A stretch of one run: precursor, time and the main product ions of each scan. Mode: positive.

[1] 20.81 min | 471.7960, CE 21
80.0738(464);80.9479(471);102.1278(999);155.1207(397)

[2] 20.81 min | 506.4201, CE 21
54.9745(537);74.9145(542);97.0204(548);100.9467(579);116.1071(999);129.8306(539);150.0258(532);164.0986(652);358.0560(593);398.6970(618);428.5268(611);468.2997(697)

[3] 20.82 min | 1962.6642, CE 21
150.4262(828);278.2773(785);278.4401(915);475.8029(782);1003.0800(999);1533.3741(917);1880.3027(985)

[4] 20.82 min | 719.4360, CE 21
84.1155(833);86.9448(890);125.8509(876);158.9641(905);165.1422(894);177.1232(877);367.2220(868);385.6667(815);433.2874(942);624.7470(999)

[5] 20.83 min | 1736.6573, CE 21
203.0851(999);256.4470(352);265.9469(333);268.9241(320);324.4356(329);407.1225(367);571.4423(330);1374.4784(342);1428.6176(389)

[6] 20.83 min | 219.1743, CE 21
129.8914(22);219.1742(999)

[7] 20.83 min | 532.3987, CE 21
142.1228(999);282.1151(179);288.7149(207);333.2353(203);420.7838(211);528.3467(205)

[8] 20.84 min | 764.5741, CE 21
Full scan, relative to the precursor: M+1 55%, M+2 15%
102.1277(999);764.5740(348)

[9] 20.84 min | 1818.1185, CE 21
160.1642(819);200.2491(811);215.2436(774);221.5397(793);251.4131(875);308.4928(728);353.2324(822);689.1166(820);989.1697(999);1023.2142(899)

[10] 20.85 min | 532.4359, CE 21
73.0870(464);78.0928(362);103.0401(334);103.9362(313);142.1228(999);202.0655(531);412.4439(427);421.8758(350)

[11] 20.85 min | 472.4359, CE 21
72.9725(291);102.1277(999);157.0273(397);249.2791(290);368.7720(312)

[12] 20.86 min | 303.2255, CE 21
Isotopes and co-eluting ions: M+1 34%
88.1121(133);102.1277(999);157.2037(64);194.8260(59)

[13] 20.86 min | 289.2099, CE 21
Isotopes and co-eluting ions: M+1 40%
88.1121(999);123.8905(96);144.0562(90);170.1793(91);243.8979(84)

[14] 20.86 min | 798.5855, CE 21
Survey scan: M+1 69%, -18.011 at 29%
103.9450(681);175.9825(584);202.0656(999);217.7820(605);246.9937(580);296.8617(619);463.4685(629);508.9650(687);510.3934(613)

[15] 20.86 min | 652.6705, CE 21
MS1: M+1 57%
88.1121(999);122.0698(76);560.6782(77);624.7582(74);629.0505(96);652.6698(381)

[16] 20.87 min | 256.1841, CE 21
88.0755(5);125.1072(7);194.0093(42);256.1839(999)

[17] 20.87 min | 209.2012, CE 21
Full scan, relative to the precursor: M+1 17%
149.0232(37);167.0339(6);209.2010(999)

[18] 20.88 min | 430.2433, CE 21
60.0808(221);64.9775(127);67.9959(74);98.9841(87);101.0731(69);109.9730(74);158.9640(999);183.8791(73);262.8606(68);374.0881(71);430.2420(667)

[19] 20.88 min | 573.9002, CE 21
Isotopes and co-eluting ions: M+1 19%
126.0240(831);237.1997(899);294.1116(999);409.4868(967);560.7373(850)

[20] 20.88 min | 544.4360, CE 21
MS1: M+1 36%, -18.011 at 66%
66.8853(386);93.9143(422);131.8305(352);155.0327(343);176.9835(377);188.8963(377);227.0832(999);246.7329(390);278.8217(373);286.9381(361);311.2010(455);353.0566(329);357.1056(341);441.3117(368)

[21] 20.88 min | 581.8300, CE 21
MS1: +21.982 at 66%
92.8969(893);149.0428(999);399.7104(839);436.4432(833);528.8936(983)

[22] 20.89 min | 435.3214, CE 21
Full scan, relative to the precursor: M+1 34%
51.0177(316);232.8864(302);273.3357(269);284.3553(329);361.8451(329);435.3251(999)

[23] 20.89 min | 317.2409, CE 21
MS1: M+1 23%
87.0057(68);102.1277(999);253.8011(65);260.1187(73);279.8568(77)

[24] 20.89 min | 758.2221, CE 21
149.0446(71);186.2316(37);218.1060(30);221.0848(90);225.0436(36);239.0951(62);281.0509(153);285.0096(44);299.0614(268);341.0183(92);355.0711(158);359.0283(146);392.9489(40);415.0371(108);424.6620(35);426.7251(43);429.0881(112);503.1077(96);541.2453(38);758.2219(999)

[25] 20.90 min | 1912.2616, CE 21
155.4412(515);202.0886(999);291.8024(529);341.1939(526);470.2679(565);551.5282(577);554.5349(660);1131.8436(546);1215.4655(570);1731.1000(551)

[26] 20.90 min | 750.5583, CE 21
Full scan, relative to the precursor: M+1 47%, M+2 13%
88.1120(999);750.5585(583)

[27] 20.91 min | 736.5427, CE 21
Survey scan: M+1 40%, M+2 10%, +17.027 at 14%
100.1323(29);157.8257(28);316.3296(38);375.8447(30);386.8111(32);426.3451(34);495.2648(67);551.3301(76);607.3906(112);663.4551(146);736.5417(999)

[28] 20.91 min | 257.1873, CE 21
123.1096(7);130.9817(9);177.8528(8);195.0127(31);257.1875(999)

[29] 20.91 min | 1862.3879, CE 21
172.7957(942);197.7365(859);212.3350(883);439.9431(979);1206.3236(969);1342.7283(999)

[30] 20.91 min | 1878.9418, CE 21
1783.8849(999)

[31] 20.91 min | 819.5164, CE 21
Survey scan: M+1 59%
103.3546(967);125.6185(999);127.8310(834);288.5119(849);402.3197(828);460.8495(860)

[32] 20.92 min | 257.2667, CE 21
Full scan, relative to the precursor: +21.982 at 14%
65.0442(9);100.1133(11);162.8544(9);195.0130(22);196.0047(18);257.2668(999)

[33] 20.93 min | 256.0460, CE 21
125.1073(91);194.0092(578);256.0461(999)

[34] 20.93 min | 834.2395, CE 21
89.1244(82);172.1694(225);179.7988(83);197.8438(71);299.0605(117);355.0694(129);356.0701(110);357.0676(163);451.3079(83);817.9871(80);834.2379(999)

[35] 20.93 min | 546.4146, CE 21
66.9886(280);84.9351(259);90.9121(266);156.1384(999);183.8298(266);202.8832(249);280.2328(270)

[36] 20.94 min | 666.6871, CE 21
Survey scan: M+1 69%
90.8669(42);102.1277(999);117.8804(48);263.3107(49);440.0858(62);518.0722(43);565.5687(161);593.6025(44);666.6846(175)

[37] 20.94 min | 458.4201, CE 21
67.0150(771);74.0422(967);83.0313(902);102.9527(885);157.0285(999);252.2233(987)

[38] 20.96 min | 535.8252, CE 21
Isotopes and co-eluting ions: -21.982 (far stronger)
70.9619(358);120.1574(326);299.0620(425);330.8447(999);348.3022(284);396.0774(298);494.7849(458);535.8260(960)

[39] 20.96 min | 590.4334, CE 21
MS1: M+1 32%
102.1277(999);116.8985(142);262.2316(143);330.8443(308);458.2077(150);541.3967(161);590.4254(377)

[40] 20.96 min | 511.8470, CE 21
67.8854(441);83.8917(424);86.0837(391);89.0596(736);133.0861(999);214.8440(418);217.1352(383);253.8030(410);327.2002(643)

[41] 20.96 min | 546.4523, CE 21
102.1349(225);120.9092(266);149.1698(252);156.1383(999);188.0678(254);400.0945(240);527.0875(236)

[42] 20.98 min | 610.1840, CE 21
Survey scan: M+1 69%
74.0967(143);150.9391(106);270.2168(120);281.0509(153);321.3496(122);355.0705(783);359.8102(122);537.5339(143);610.1848(999)

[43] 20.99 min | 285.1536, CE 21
55.0480(96);108.8589(73);116.9660(428);144.0988(79);159.0132(624);199.0285(78);199.0443(94);201.0603(532);202.0656(124);241.0915(142);243.1071(861);285.1542(999)

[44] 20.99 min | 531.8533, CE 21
62.8979(268);83.0918(292);142.1226(999);263.3115(258)

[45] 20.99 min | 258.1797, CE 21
196.0045(66);213.9345(28);220.1081(29);258.1788(999)

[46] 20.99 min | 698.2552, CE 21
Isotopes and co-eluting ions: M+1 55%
102.1277(338);107.9141(146);221.0845(254);225.0426(240);295.1031(262);299.0605(157);698.2566(999)

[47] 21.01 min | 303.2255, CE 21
56.0393(63);88.1122(106);102.1277(999);233.7981(70)

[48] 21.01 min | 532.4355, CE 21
123.0275(200);142.1226(999);243.2297(212);283.0904(197);307.9604(191);314.9183(203);413.8730(236);492.4514(219)

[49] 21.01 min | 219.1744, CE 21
73.9041(22);85.9336(22);219.1742(999)

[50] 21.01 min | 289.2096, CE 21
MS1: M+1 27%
88.1120(999);120.9809(106);168.0627(126);185.2339(109);232.2316(120)

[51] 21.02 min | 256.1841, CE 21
125.1073(6);157.0795(6);194.0093(41);256.1841(999)

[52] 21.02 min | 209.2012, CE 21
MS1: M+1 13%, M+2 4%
149.0233(35);167.0338(8);209.2011(999)

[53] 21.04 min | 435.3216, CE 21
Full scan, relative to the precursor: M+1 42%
53.4087(219);63.7748(229);65.1796(239);66.9738(219);73.3115(220);97.1805(221);108.8624(209);128.4210(238);435.3253(999)

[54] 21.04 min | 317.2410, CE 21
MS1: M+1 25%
56.0600(79);64.9493(82);96.0986(85);102.1276(999);172.1758(90);271.2062(91)

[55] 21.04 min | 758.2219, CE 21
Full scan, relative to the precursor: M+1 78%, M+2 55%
102.0108(32);149.0448(92);191.2454(30);199.2513(30);221.0845(78);225.0434(59);239.0956(60);252.8260(33);260.1024(31);281.0509(186);299.0609(237);321.2456(29);341.0179(54);344.9745(49);355.0699(100);359.0287(117);415.0369(145);429.0882(134);480.4931(36);503.1056(64);530.3348(30);758.2208(999)

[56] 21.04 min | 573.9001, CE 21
129.1418(739);222.8642(766);253.3205(803);299.2685(781);466.2054(716);563.9307(999)

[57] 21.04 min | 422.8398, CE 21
63.0236(159);97.8680(141);104.9241(130);122.9906(128);136.0321(134);149.0235(308);318.7928(295);363.7901(999);381.8003(301);422.8398(342)

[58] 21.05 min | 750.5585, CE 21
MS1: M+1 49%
88.1120(999);750.5579(568)

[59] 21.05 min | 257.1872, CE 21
49.9997(10);195.0128(25);257.1875(999)

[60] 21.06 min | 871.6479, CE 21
115.9446(108);134.9207(99);209.2011(999);355.9212(109);856.6380(107);871.6488(119)

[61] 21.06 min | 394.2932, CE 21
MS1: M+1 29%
94.8810(234);150.0266(289);172.0225(240);203.0853(999);209.1175(291);286.2260(216);394.2981(255)

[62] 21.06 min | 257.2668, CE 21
53.9372(9);157.1247(8);165.9742(10);195.0125(38);196.0047(14);209.7669(10);239.7932(9);257.2669(999)

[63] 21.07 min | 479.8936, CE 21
53.9365(55);71.0858(44);88.1120(999);89.1153(229);132.8506(39);170.0701(54);215.2589(41);221.2704(41);234.7420(51);244.9888(41);345.8519(43);361.7943(133);379.8045(91);423.9391(46);434.2077(42);479.8935(85)

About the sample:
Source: Homo sapiens; human cytomegalovirus
Acquired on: Thermo Orbitrap Exploris 240
Time: 72 hours post infection
Material: cultured primary fibroblast cells
Strain: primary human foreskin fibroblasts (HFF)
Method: positive mode, reversed phase C18
Treatment: HCMV infection with vehicle (water)
Sample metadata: dna synthesis inhibtor: H20 Time
Study: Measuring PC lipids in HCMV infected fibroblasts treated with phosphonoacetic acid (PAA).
